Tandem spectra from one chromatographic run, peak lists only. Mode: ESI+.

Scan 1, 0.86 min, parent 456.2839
456.2809 100
88.1129 35
59.0633 5
439.3272 4

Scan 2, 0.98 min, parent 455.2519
455.2515 100
59.0629 16
402.3456 1
384.3244 1
437.3353 1
119.0880 1

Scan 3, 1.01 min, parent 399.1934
399.1951 100
343.1285 88
317.1140 27
119.0849 23
287.0647 19
227.0459 12
250.0945 9
338.9655 7
283.1108 5
235.1487 5
298.0963 4
381.3123 4
342.0456 4
339.2190 4
299.1583 4
83.0506 4
129.0653 4
136.0642 3

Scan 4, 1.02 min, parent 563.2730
563.2650 100
59.0637 4
503.2458 4
503.2048 2
462.1960 2
285.1790 2
459.1848 1
503.1713 1
519.0021 1
519.0793 1
503.3550 1
481.2191 1

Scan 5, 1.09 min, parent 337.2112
337.2112 100
59.0631 78
133.0635 6
187.1138 4
254.1508 4
279.0857 3
254.0730 2

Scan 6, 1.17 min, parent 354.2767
88.1131 100
337.2816 65
337.2241 25
197.1283 15
196.1289 10
59.0649 9
337.1690 8
253.1611 8
337.1860 5
184.0887 5
159.1203 5
271.9371 5
253.1440 5
89.0594 5
195.1158 4
103.0748 4
84.0802 4
134.0943 3
69.0743 3

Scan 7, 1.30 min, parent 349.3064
349.3022 100
59.0627 37
313.3253 9
265.1653 7
314.2821 7
137.0594 7
71.0629 5
331.2980 5
296.8950 3
266.1212 3
136.0619 3
229.1142 3
98.9789 3
332.1823 2
247.9478 2
149.0302 2
332.0035 1

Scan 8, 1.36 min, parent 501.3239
380.2607 100
122.0708 89
59.0622 22
457.1072 5
126.0342 5

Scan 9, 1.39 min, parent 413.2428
59.0621 100
395.3157 21
133.0641 18
293.1608 12
279.1482 11
199.1469 10
352.8993 10
396.3289 7
308.2907 6
88.1125 5
119.0861 5
139.1160 4
353.2017 3

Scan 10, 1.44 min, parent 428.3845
428.3841 100
267.1625 54
59.0636 24
327.1828 16
327.2238 9
88.1147 6
308.1819 4
327.2018 3
411.2172 3
368.2084 3
327.1638 3
392.3130 2
102.1249 2
277.1595 2
271.1536 2
411.1736 2
411.1957 2

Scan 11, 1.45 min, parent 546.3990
546.3933 100
529.3723 21
184.0725 21
403.2307 6
291.2291 5
133.0861 2
177.1095 2
247.2026 2
335.2537 2
315.1839 1
209.1191 1
528.3449 1
426.1486 1
165.0885 1
89.0610 1
124.9977 1
147.0783 1
279.1618 1
121.0607 1
528.3291 1

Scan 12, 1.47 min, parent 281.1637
151.0277 100
150.0257 74
149.0227 54
281.1656 28
207.0905 20
206.0886 8
121.0296 3

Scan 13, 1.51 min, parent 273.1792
273.1806 100
256.2298 30
256.2612 5
59.0599 3
255.2484 3
231.1314 2
185.1343 2
115.0709 1
256.1241 1
243.2482 1
214.1485 1
171.1155 1
130.0849 1

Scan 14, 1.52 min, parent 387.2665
387.2648 100
267.1628 31
284.2502 19
329.3209 13
327.1850 8
370.2371 6
370.3253 4
226.2510 4
327.0797 3
285.1756 2
327.2225 2
173.1234 2
370.2075 2
369.3028 2
335.2843 2
328.3184 2
267.2100 2
98.9765 2
284.3051 1
238.2493 1
130.0479 1
327.2067 1
370.1229 1
283.0036 1
268.1640 1
267.1919 1
162.0206 1
250.2603 1

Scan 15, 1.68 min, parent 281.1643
151.0268 100
150.0263 83
149.0235 54
281.1654 30
207.0905 19
205.0869 8
206.0882 7
197.1007 5
121.0281 5

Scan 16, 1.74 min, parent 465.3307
465.3320 100
59.0627 29
405.1601 3
235.1394 2
223.1425 2
209.0681 1
186.9952 1
364.1327 1
220.1176 1
197.0671 1
301.1483 1
448.1120 1
421.1994 1
235.1469 1
235.1626 1
331.1398 1
177.1091 1

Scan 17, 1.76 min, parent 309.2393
309.2373 100
179.0608 17
249.0412 10
273.1772 8
151.0265 6
150.0231 6
226.0821 5
217.1901 4
86.0675 4
277.2137 3
67.0525 3
149.0284 2
121.0987 2
83.0874 2
292.1885 2
84.0832 1
81.0715 1

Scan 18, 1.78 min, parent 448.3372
431.2539 100
281.1694 35
305.1150 31
348.7185 12
340.2107 10
177.1123 10
133.0857 10
325.1967 6
89.0610 6
415.2356 5
389.2500 5
343.1829 5
369.2295 3
155.0342 3
328.2198 3

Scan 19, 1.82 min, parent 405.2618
127.1119 100
149.0227 55
370.3307 47
364.0602 41
323.2176 27
388.2391 24
109.1026 24
184.0750 16
322.2274 16
59.0634 16
199.0346 13
197.0780 13
296.1847 10
387.3183 9
57.0708 7
370.1841 6
133.0878 5
296.6889 5
133.0777 4

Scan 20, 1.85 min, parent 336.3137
151.0957 100
336.3159 89
319.2858 57
89.0613 21
133.0855 8
301.2870 7

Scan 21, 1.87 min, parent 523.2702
523.2657 100
184.0718 22
59.0623 11
505.3464 9
185.0754 6
104.1076 3
443.3256 1
446.2717 1
235.1461 1
521.6632 1
521.7084 1
125.0005 1

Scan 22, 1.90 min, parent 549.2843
490.2447 100
532.2766 88
184.0718 51
119.0873 24
489.2452 23
489.1985 19
104.1077 16
531.3531 16
437.1892 15
59.0628 12
547.5890 9
397.1952 7
120.0902 7
547.5465 6
105.1108 5
341.2607 5

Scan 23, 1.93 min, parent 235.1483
220.1223 100
179.1057 27
205.1008 26
219.1125 7
57.0739 7
203.0856 5
176.1270 5
219.1286 4
218.1144 4
179.0886 3
174.8771 3

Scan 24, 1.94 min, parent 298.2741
256.9701 100
151.0285 88
150.0257 74
196.9213 31
149.0223 29
281.1559 27
207.0887 24
280.2733 24
281.2796 21
281.1198 18
239.1252 17
281.2500 17
206.0865 16
71.0884 15
102.1256 15
281.2086 12
268.2514 12
263.2284 12
250.2486 11
149.0127 9
263.2414 9
136.9220 8
239.1108 8
239.1450 8
131.0910 8
123.0384 8
193.1012 8
67.0583 7

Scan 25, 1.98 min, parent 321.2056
149.0229 100
167.0356 12
209.0798 7

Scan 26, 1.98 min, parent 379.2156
319.1940 100
232.0753 12
101.1050 8
258.9622 6
250.0922 6
59.0619 5
214.9592 4

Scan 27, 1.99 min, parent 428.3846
309.2796 100
59.0629 43
294.1794 41
276.1714 9
411.3593 9
368.2210 9
411.3236 8
375.3222 7
411.3023 6
88.1096 6
308.2038 5
410.3366 4
383.3347 4
369.2026 4
343.2054 4
293.1721 4
102.1280 4
271.1609 3
169.0337 3
411.2903 3
368.1931 3

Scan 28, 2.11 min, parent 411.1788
411.1829 100
59.0637 47
133.0630 29
352.3291 25
351.2344 13
296.1832 11
393.3500 9
353.3139 9
307.1885 8
277.0892 8
89.0621 7
393.3038 7
310.1778 6
175.0471 5
133.0751 4
243.1023 4
60.0665 3
177.1126 2
393.2086 2
88.1130 2
133.0850 2

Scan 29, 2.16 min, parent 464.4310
464.4288 100
88.1119 58
303.2308 18
446.3114 15
292.2939 11
310.3105 10
447.3283 10
321.2504 6
149.0252 5
423.3003 4
447.2366 3
391.1711 3
390.2644 3
342.9948 3
171.1391 2
117.0675 2

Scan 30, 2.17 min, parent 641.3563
641.3575 100
111.0922 51
624.3603 4
583.4843 3
492.9984 2
301.1444 2
624.4061 2
581.2311 2
517.1724 2

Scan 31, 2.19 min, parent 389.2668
389.2620 100
149.0230 92
279.1618 19
167.0352 16
372.3233 9
129.0575 7
69.0734 6
111.0426 3

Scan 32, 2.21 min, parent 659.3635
659.3685 100
129.1022 32
87.0570 12
129.1347 3
364.2570 2
553.2646 2
316.3201 1

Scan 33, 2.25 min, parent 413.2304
295.1926 100
301.1395 57
59.0619 29
353.1538 26
353.2312 23
354.2251 19
355.2809 16
395.3742 13
395.3153 11
353.1751 10
377.2096 8
360.3598 8
355.3004 8
279.1032 7
353.2491 6
354.2622 5
301.1140 5
242.1002 4
353.1349 4

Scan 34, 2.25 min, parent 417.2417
417.2422 100
399.3231 30
357.2134 22
297.1984 16
339.2377 15
381.3231 13
279.2097 13
295.1953 9
400.3446 7
335.1171 6
296.2003 6
59.0635 5
353.3039 5
354.3411 5
399.2914 4
357.2679 4
337.2776 4
207.2142 3
319.2976 3
120.0916 3
353.3224 2
314.2771 2
313.2846 2
297.1778 2
211.2032 2
139.1244 1
400.2740 1
301.2034 1

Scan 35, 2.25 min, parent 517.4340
517.4361 100
59.0622 16
396.2986 5
457.1836 5
461.1811 3
122.0724 3
397.1876 3
482.3690 3
457.2395 2
369.1622 1
459.1980 1
459.2654 1
457.1958 1
405.1087 1
397.2216 1
397.3004 1
178.9427 1
238.1470 1
443.3400 1
416.1442 1
103.0888 1
339.1907 1

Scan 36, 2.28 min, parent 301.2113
301.2097 100
271.2827 19
283.2843 16
255.2873 7

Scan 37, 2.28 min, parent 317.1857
317.1848 100
299.3157 18
300.2622 9
282.2509 8
299.1864 8
257.2472 7
102.0973 4
256.9681 4
300.1740 4
269.2943 3
256.9572 3
236.2036 3
236.2394 2

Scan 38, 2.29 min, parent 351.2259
151.0954 100
334.3029 67
152.0990 48
89.0599 20
310.1740 10
333.3006 10
90.0620 6
133.0894 5
59.0595 4
310.1573 3

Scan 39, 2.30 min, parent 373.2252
295.1912 100
338.2663 66
264.2414 45
355.2191 42
263.2361 28
356.2819 23
332.2872 22
356.1000 19
246.2249 16
356.3224 15
271.9364 13
149.1287 12
356.1272 11
285.1590 9
284.2778 9
220.1232 9
340.2401 7
337.2631 7
134.1066 7
245.2280 6
235.1375 6
81.0735 6
166.1659 5
59.0599 5
137.1015 5
137.1279 5
121.1011 4
246.2374 4

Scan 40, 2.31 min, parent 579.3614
301.1392 100
579.3596 24
301.2087 19
301.2948 6
300.2926 6

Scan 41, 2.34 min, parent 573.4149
573.4162 100
453.1825 89
513.2373 44
261.0437 36
317.1814 34
295.1931 27
434.3012 22
556.2234 21
513.3308 16
338.1745 13
301.1404 12
515.2625 12
209.1484 10
279.1617 9
556.3400 8
555.3483 8
513.1262 8
217.0533 8
295.1162 6
529.1570 4

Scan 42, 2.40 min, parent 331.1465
331.1444 100
235.1483 75
220.1255 74
314.1392 18
251.1406 11
149.0233 10
91.0555 8
236.1189 7
205.0957 7
206.0843 6
282.2515 5
314.2771 5
92.0548 5
219.1172 5
313.2714 4
147.0798 4
313.1244 4
150.0269 4
281.1047 4
313.1432 3
234.1480 3
223.1395 3
98.9842 3
189.0664 3
176.9868 3
239.2422 3
225.0561 3
223.1562 3

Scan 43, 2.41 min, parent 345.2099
345.2076 100
328.0784 11
285.1646 6
181.0092 3
262.9870 2
327.2282 2
304.1517 2
277.2163 2
154.0774 2
153.0612 2
113.0980 1
328.2835 1
309.2474 1
295.2203 1
295.2446 1
285.0417 1
285.0703 1
119.0856 1
243.1395 1
327.0686 1
327.2014 1
165.0271 1
251.0342 1
245.0790 1
230.1021 1
225.1131 1
56.9656 1
155.0275 1

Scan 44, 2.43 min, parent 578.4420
300.2881 100
578.4412 52
393.0803 7
533.2827 7
282.2824 6
270.2757 6
520.3770 5
279.1629 4
301.1471 4
517.1726 4

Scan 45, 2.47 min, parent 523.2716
523.2688 100
403.2105 37
463.2224 15
59.0630 11
463.2767 6
463.1450 5
211.0952 4
235.1491 2
184.0703 2
506.2323 1
463.2506 1

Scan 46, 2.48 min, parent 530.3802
122.0713 100
409.2958 88
471.2968 78
471.3159 45
123.0742 38
408.2796 37
409.3246 29
495.3529 20
495.4535 16
427.2897 15
513.3356 12
513.3963 12
495.3819 12
470.1385 11
213.1172 10
126.0389 8
426.2263 7
360.1809 7
82.0535 6
81.0428 6
321.2077 6
195.0863 5

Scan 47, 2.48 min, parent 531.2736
531.2709 100
119.0845 35
133.0640 10
263.1245 8
411.1804 8
397.2047 6
471.1398 4
122.0718 4
279.1415 2
472.3017 2
307.1230 2
235.1411 2
243.0972 2
473.2875 2
471.2363 2
496.3660 1
91.0504 1
111.0421 1
409.2971 1
415.7490 1
410.2973 1
410.3182 1
135.0869 1

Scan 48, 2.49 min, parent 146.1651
72.0826 100
146.1655 97
112.1126 33
129.1389 25
84.0821 20
58.0664 6
75.0938 3

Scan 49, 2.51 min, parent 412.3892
412.3926 100
59.0635 19
376.3200 16
395.3558 2
394.3153 2
377.2506 2
394.3602 1
376.2931 1

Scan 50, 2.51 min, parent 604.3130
604.3121 100
321.2097 17
322.2121 13
326.3103 1
587.3917 1

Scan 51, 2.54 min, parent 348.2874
313.2729 100
331.2840 55
348.2878 55
239.2369 22
257.2447 5
136.0601 4
57.0728 4
331.0033 3

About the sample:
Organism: Homo sapiens
Run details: genotype: TM6SF2 wild type overexpression; material: cells; medium: delipidated serum DMEM; method: positive mode QTOF; dose: 200 uM; time: 24 hours; treatment: BSA-oleic acid; strain: HuH-7_Lok
Project: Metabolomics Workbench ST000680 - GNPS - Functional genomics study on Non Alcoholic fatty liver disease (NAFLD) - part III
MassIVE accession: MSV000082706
